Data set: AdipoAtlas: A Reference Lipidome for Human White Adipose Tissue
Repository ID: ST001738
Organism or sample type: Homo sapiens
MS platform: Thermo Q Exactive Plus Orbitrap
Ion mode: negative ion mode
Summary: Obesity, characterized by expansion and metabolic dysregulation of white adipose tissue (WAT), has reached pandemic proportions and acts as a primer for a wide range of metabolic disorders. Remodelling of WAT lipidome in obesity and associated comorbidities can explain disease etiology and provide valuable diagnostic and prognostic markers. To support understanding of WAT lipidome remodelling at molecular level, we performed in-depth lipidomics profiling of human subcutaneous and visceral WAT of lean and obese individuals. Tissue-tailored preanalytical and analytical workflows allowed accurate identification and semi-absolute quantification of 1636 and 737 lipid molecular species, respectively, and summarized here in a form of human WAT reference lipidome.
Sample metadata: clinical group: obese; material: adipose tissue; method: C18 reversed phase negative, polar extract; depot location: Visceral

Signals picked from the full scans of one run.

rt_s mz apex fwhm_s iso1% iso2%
576 363.942 4.3e4 33 - -
577 306.919 3.1e5 87 - -
577 296.951 4.5e4 80 - -
577 240.929 9.7e4 86 - -
577 168.836 3.8e4 33 - -
578 462.880 7.8e4 78 - -
578 352.912 6.4e4 77 - -
578 515.897 4.1e4 74 - -
578 452.923 3.9e5 79 - -
578 362.941 3.1e5 79 - -
578 510.881 1.1e5 75 - -
578 468.897 9.1e4 79 - -
578 317.951 7.4e4 85 - -
578 125.873 3.8e4 29 - -
579 498.916 6.1e4 76 - -
580 284.925 4.5e4 78 - -
580 134.865 1.1e6 11 - -
580 378.918 9.1e5 80 - -
580 238.932 2.8e5 202 - -
580 300.902 1.5e5 89 - -
580 308.916 1.1e5 82 - -
580 197.963 6.4e4 80 - -
581 368.890 2.0e5 79 - -
582 640.839 5.5e4 71 - -
584 225.897 5.4e4 75 - -
586 217.865 4.3e4 70 - -
586 167.837 6.1e4 35 - -
587 305.249 8.5e4 10 21 -
587 234.912 5.6e4 87 - -
588 215.868 6.8e4 36 - -
590 134.865 1.0e6 3 - -
590 178.978 5.9e5 21 - -
590 475.304 1.8e5 9 33 -
590 170.833 5.6e4 36 - -
590 239.949 5.1e4 62 - -
590 543.292 1.7e5 10 30 -
590 611.279 1.0e5 10 - -
590 139.040 5.4e4 10 - -
590 673.249 4.5e4 10 28 -
590 533.263 3.9e4 10 - -
591 407.317 6.6e5 9 26 -
591 138.860 1.3e5 303 - -
591 169.833 5.2e4 33 - -
592 331.264 2.3e5 8 23 -
592 372.312 4.1e4 10 - -
592 519.143 9.7e4 11 25 75
593 421.245 2.9e5 10 22 8
593 679.266 6.0e4 10 - -
598 384.161 1.2e5 9 18 -
598 583.136 4.0e4 10 - -
599 417.207 5.3e4 9 - -
599 725.128 4.6e4 11 - -
599 467.338 8.6e4 7 33 -
599 657.141 6.4e4 10 - -
601 323.220 6.4e4 8 - -
601 115.921 9.9e5 453 - -
601 589.153 1.2e5 10 - -
601 389.213 8.7e4 8 28 -
601 437.201 6.6e4 10 25 -
601 355.158 6.0e4 8 - -
601 369.213 4.0e4 10 - -
602 594.396 5.4e4 7 47 -
602 374.132 4.4e4 9 - -
602 573.176 4.4e4 10 38 -
603 255.233 3.6e5 12 20 -
603 256.874 4.8e4 13 - -
603 385.191 8.1e4 9 23 -
604 521.166 9.1e4 10 28 -
604 453.178 8.9e4 10 - -
604 204.124 5.3e4 15 - -
604 134.865 1.2e6 15 - -
604 437.240 1.5e5 9 29 12
604 294.953 1.2e5 3 - -
604 313.078 6.2e4 8 - -
605 488.376 9.8e4 3 30 -
607 630.327 3.8e4 9 - -
607 603.376 3.3e5 14 - -
607 488.413 1.2e5 5 - -
607 532.422 7.0e4 5 33 -
607 909.746 5.5e4 8 - -
607 489.379 4.8e4 5 - -
608 160.935 2.0e5 405 - -
608 536.374 4.8e4 10 41 -
608 299.259 4.3e4 18 - -
608 128.959 4.0e4 26 - -
609 160.974 6.1e4 25 - -
609 489.420 4.6e4 4 - -
609 478.388 4.6e4 5 - -
609 226.918 4.7e4 40 - -
610 391.174 3.9e4 10 - -
611 100.933 8.7e5 15 - -
611 468.386 3.1e5 10 33 -
611 479.194 2.0e5 13 - -
611 101.934 1.2e5 22 - -
611 122.101 8.1e4 8 - -
611 187.942 7.2e4 23 - -
611 683.156 7.1e4 18 35 -
611 600.378 7.0e4 3 - -
611 558.359 6.9e4 13 33 -
611 415.228 6.4e4 13 - -
611 540.358 5.7e4 12 - -
611 689.173 4.7e4 14 - -
611 587.313 4.4e4 12 - -
611 531.382 4.2e4 7 - -
611 550.317 4.0e4 8 - -
611 582.404 3.8e4 9 34 -
611 180.912 3.8e4 22 - -
611 602.373 8.2e5 13 - -
611 556.383 5.1e5 11 35 6
611 116.928 4.9e5 8 - -
611 159.975 2.4e5 24 - -
611 102.957 2.4e5 2 - -
611 893.773 1.7e5 6 50 19
611 615.169 1.7e5 16 - -
611 327.254 1.4e5 9 19 -
611 156.981 1.1e5 23 - -
611 504.363 9.2e4 9 40 41
611 560.326 8.6e4 7 33 -
611 467.390 8.4e4 10 20 -
611 525.313 4.8e4 10 - -
611 892.777 4.0e4 5 - -
611 156.996 3.8e4 7 - -
611 938.699 3.8e4 10 54 -
612 134.866 8.6e5 7 - -
612 159.066 5.4e4 27 - -
612 160.935 2.7e5 6 - -
612 724.646 1.2e5 8 53 18
612 480.198 6.7e4 12 - -
612 400.148 5.8e4 11 - -
612 161.935 3.9e4 6 - -
613 100.933 8.5e5 2 - -
613 411.206 2.8e5 11 29 -
613 159.939 6.9e4 30 - -
613 604.379 5.8e4 13 - -
613 477.343 5.2e4 11 - -
613 379.147 4.5e4 10 - -
613 910.749 3.8e4 8 - -
613 783.431 3.7e4 9 - -
613 463.216 1.2e5 14 - -
614 395.229 1.2e5 12 - -
614 349.236 1.2e5 13 30 -
614 485.211 7.6e4 6 23 -
614 851.419 4.6e4 9 - -
614 468.182 4.5e4 11 36 -
614 186.929 2.3e5 312 - -
614 417.223 1.2e5 11 37 -
614 381.174 1.1e5 9 - -
614 646.427 8.8e4 9 58 -
614 553.198 6.5e4 12 - -
614 389.176 6.1e4 11 - -
614 531.204 4.9e4 16 - -
614 429.179 4.2e4 12 - -
615 100.933 8.1e5 3 - -
615 547.181 1.9e5 13 27 -
615 488.415 9.4e4 4 - -
615 434.340 7.4e4 8 - -
615 117.019 6.3e4 26 - -
615 621.186 5.5e4 12 47 -
615 599.191 5.0e4 16 37 -
615 443.223 5.0e4 18 - -
615 464.219 4.8e4 13 - -
615 488.422 4.6e4 3 - -
615 293.176 9.5e4 24 - -
616 444.369 4.1e5 8 28 5
616 616.172 4.3e4 15 - -
616 117.919 5.0e4 25 - -
619 440.374 7.2e4 8 - -
619 751.143 3.9e4 21 - -
619 947.589 3.8e4 7 - -
619 410.177 9.3e4 9 - -
619 677.139 3.9e4 11 - -
621 288.936 7.4e4 5 - -
622 134.865 1.2e6 19 - -
622 497.308 8.2e4 10 - -
637 164.927 2.9e5 782 - -
640 235.926 8.8e4 113 - -
641 435.224 3.7e4 10 - -
642 407.317 4.2e4 11 - -
642 168.836 3.8e4 82 - -
644 328.904 4.7e4 110 - -
645 316.887 1.0e5 508 - -
645 173.926 6.3e4 107 - -
645 134.875 4.9e4 35 - -
646 533.292 8.3e4 9 - -
646 465.304 4.7e5 9 - -
646 136.872 5.1e4 84 - -
648 134.865 1.2e6 15 - -
648 425.306 1.4e5 10 34 -
648 466.308 1.3e5 9 - -
648 176.923 4.0e4 114 - -
648 158.975 9.8e5 5 - -
648 948.592 5.9e4 8 - -
649 473.270 3.8e4 10 - -
650 947.589 8.6e4 9 - -
650 396.891 6.5e4 105 - -
650 393.278 4.2e4 9 - -
651 983.566 3.7e4 8 62 37
651 439.322 5.6e4 12 - -
654 134.865 1.2e6 17 - -
654 459.327 4.8e4 8 33 -
655 576.864 1.8e5 104 - -
655 170.833 5.3e4 85 - -
655 383.317 4.0e4 9 - -
655 395.908 5.9e4 107 - -
655 169.833 4.3e4 56 - -
655 574.849 3.9e4 94 - -
657 304.914 2.5e5 111 - -
657 197.963 7.0e4 110 - -
657 228.903 5.5e4 112 - -
658 167.837 5.3e4 85 - -
658 531.883 4.3e4 93 - -
658 498.847 4.2e4 103 - -
659 438.874 6.1e4 106 - -
659 215.868 5.6e4 59 - -
660 236.759 4.4e4 56 - -
661 206.973 4.3e5 108 - -
661 444.891 6.5e4 105 - -
662 356.924 7.1e4 106 - -
662 102.957 4.1e5 189 - -
662 226.963 8.2e4 98 - -
662 404.882 4.0e4 102 - -
663 310.931 8.7e5 25 - -
667 259.934 6.6e4 110 - -
667 354.909 4.4e4 87 - -
668 216.937 8.2e4 89 - -
668 646.857 5.3e4 90 - -
669 265.951 5.7e4 109 - -
669 372.901 1.6e5 108 - -
669 239.949 4.5e4 57 - -
671 134.865 1.1e6 3 - -
671 502.411 1.2e5 11 - -
673 443.247 4.3e4 10 - -
673 503.415 3.8e4 10 - -
674 207.931 4.1e4 92 - -
674 492.383 3.9e4 9 - -
674 300.902 1.7e5 113 - -
675 368.890 2.3e5 109 - -
675 148.950 6.6e4 109 - -
676 234.912 6.0e4 114 - -
676 134.865 1.1e6 7 - -
677 310.931 8.6e5 13 - -
677 566.834 4.3e4 65 - -
681 217.865 3.8e4 58 - -
683 352.912 8.2e4 105 - -
683 989.600 6.8e4 7 74 -
683 298.887 5.5e4 88 - -
683 479.320 1.1e5 10 32 -
683 243.953 5.4e4 67 - -
683 295.954 4.8e4 101 - -
683 512.878 4.6e4 101 - -
684 394.892 1.1e5 110 - -
685 310.931 8.9e5 30 - -
685 598.855 7.4e4 102 - -
686 401.925 6.1e4 108 - -
686 509.330 5.8e4 9 37 -
686 510.881 1.4e5 106 - -
686 447.909 5.4e4 107 - -
687 225.897 4.5e4 85 - -
688 230.900 3.8e4 85 - -
688 232.915 1.6e5 114 - -
689 378.918 1.1e6 110 - -
689 362.941 3.8e5 107 - -
689 230.766 1.6e5 64 - -
689 284.925 5.6e4 105 - -
689 134.865 1.2e6 19 - -
689 514.893 5.0e5 106 - -
690 640.839 7.0e4 101 - -
691 256.955 7.4e4 89 - -
691 436.877 1.6e5 107 - -
691 521.914 4.1e4 64 - -
692 323.909 4.3e4 32 - -
692 430.860 4.2e4 53 - -
694 234.761 1.4e5 57 - -
697 364.878 4.5e4 61 - -
697 134.865 1.1e6 4 - -
698 370.887 7.9e4 108 - -
698 572.852 1.1e5 103 - -
699 513.254 1.3e5 10 30 -
699 430.928 1.2e5 106 - -
699 500.853 4.2e4 91 - -
699 537.900 3.8e4 85 - -
700 108.935 2.1e5 451 - -
700 376.904 7.9e4 109 - -
700 312.876 5.8e4 116 - -
701 288.937 1.3e5 106 - -
701 536.884 8.4e4 103 - -
701 583.884 4.0e4 83 36 -
701 708.826 4.5e4 92 - -
702 134.865 1.1e6 6 - -
702 232.764 2.0e5 58 - -
702 333.938 9.4e4 109 - -
702 296.951 4.9e4 106 - -
702 462.880 8.2e4 107 - -
703 504.865 1.5e5 105 - -
703 296.890 7.9e4 110 - -
704 463.896 4.4e4 106 - -
704 506.861 5.2e4 87 - -
706 424.912 9.9e4 105 - -
706 530.867 9.5e4 104 - -
706 458.879 8.5e4 151 - -
706 380.863 4.2e4 114 - -
706 650.868 1.9e5 90 - -
706 402.885 6.9e4 105 - -
707 718.856 9.4e4 87 - -
707 453.926 5.0e4 105 48 -
708 248.900 1.1e5 726 - -
708 780.826 4.8e4 29 - -
708 656.885 1.1e5 87 - -
708 472.383 8.9e4 4 - -
708 311.934 6.4e4 109 - -
708 724.873 5.5e4 32 - -
709 472.377 3.7e4 3 - -
710 540.388 1.4e5 10 37 -
710 848.813 3.8e4 15 - -
710 158.975 1.1e6 21 - -
710 489.391 8.3e5 12 27 -
710 913.584 3.0e5 9 66 -
710 498.397 2.9e5 12 27 -
710 712.839 8.3e4 58 - -
710 515.897 5.6e4 106 - -
710 516.427 5.3e4 10 - -
710 118.102 3.8e4 10 - -
711 498.916 8.8e4 102 - -
711 452.862 8.5e4 108 - -
711 520.850 7.6e4 106 - -
711 588.837 6.5e4 100 - -
711 264.934 5.6e4 280 - -
711 656.825 5.1e4 89 - -
711 426.395 3.5e5 10 29 -
711 586.378 1.6e5 13 40 -
711 604.872 6.4e4 105 - -
711 666.842 5.8e4 84 - -
712 526.867 6.8e4 106 - -
713 466.376 5.0e4 10 - -
713 379.922 8.8e4 108 - -
714 628.874 4.5e4 86 - -
714 854.830 3.8e4 26 - -
714 472.419 9.0e4 4 - -
714 497.401 6.6e4 13 - -
715 588.898 2.3e5 104 13 -
715 644.851 1.3e5 102 - -
715 542.364 8.8e4 13 41 -
715 561.289 6.5e4 13 - -
715 571.318 6.1e4 14 - -
715 672.859 3.9e4 29 - -
716 316.948 1.3e6 102 - -
716 446.906 6.2e5 108 - -
716 582.881 3.4e5 104 - -
716 508.876 2.1e5 106 - -
716 108.935 2.1e5 155 - -
716 384.875 1.0e5 157 - -
716 492.899 8.3e4 105 - -
716 786.843 7.5e4 30 - -
716 560.886 7.3e4 92 - -
716 566.903 6.8e4 93 - -
716 216.937 6.0e4 6 - -
716 363.942 5.2e4 93 - -
716 121.944 4.3e4 5 - -
717 310.931 8.7e5 15 - -
717 520.910 3.5e5 106 - -
717 333.898 4.7e4 102 - -
718 578.869 8.8e4 106 - -
718 634.891 3.8e4 80 - -
719 440.889 2.5e5 106 - -
719 327.921 4.6e4 108 - -
719 494.339 4.0e4 12 - -
720 493.336 1.4e5 11 - -
721 469.913 4.7e4 106 - -
721 356.888 4.2e4 109 - -
722 316.948 1.2e6 4 - -
722 442.894 1.8e5 109 - -
722 951.576 1.6e5 8 56 28
722 191.946 1.3e5 114 - -
722 978.595 5.0e4 7 58 -
723 364.938 6.1e4 103 - -
723 302.899 6.1e4 112 - -
723 915.599 5.0e5 8 60 20
723 961.605 2.9e5 8 63 25
723 762.540 6.3e4 13 39 -
723 594.854 4.8e4 90 - -
725 310.931 8.0e5 24 - -
726 216.937 6.0e4 12 - -
730 505.332 4.3e4 9 - -
731 115.921 1.0e6 8 - -
733 556.217 4.5e4 10 - -
733 160.935 2.5e5 15 - -
733 159.976 1.9e5 18 - -
733 414.225 1.0e5 12 22 -
733 352.255 9.9e4 11 18 -
733 156.981 9.6e4 16 - -
733 309.280 6.9e4 11 26 -
733 398.248 5.2e4 10 - -
734 516.427 2.3e5 9 35 8
734 550.201 9.9e4 13 21 -
734 482.213 9.6e4 11 25 -
734 652.465 5.7e4 8 - -
734 587.236 5.1e4 8 - -
734 481.209 4.9e4 11 - -
734 651.462 4.6e4 8 - -
734 351.252 3.9e4 12 - -
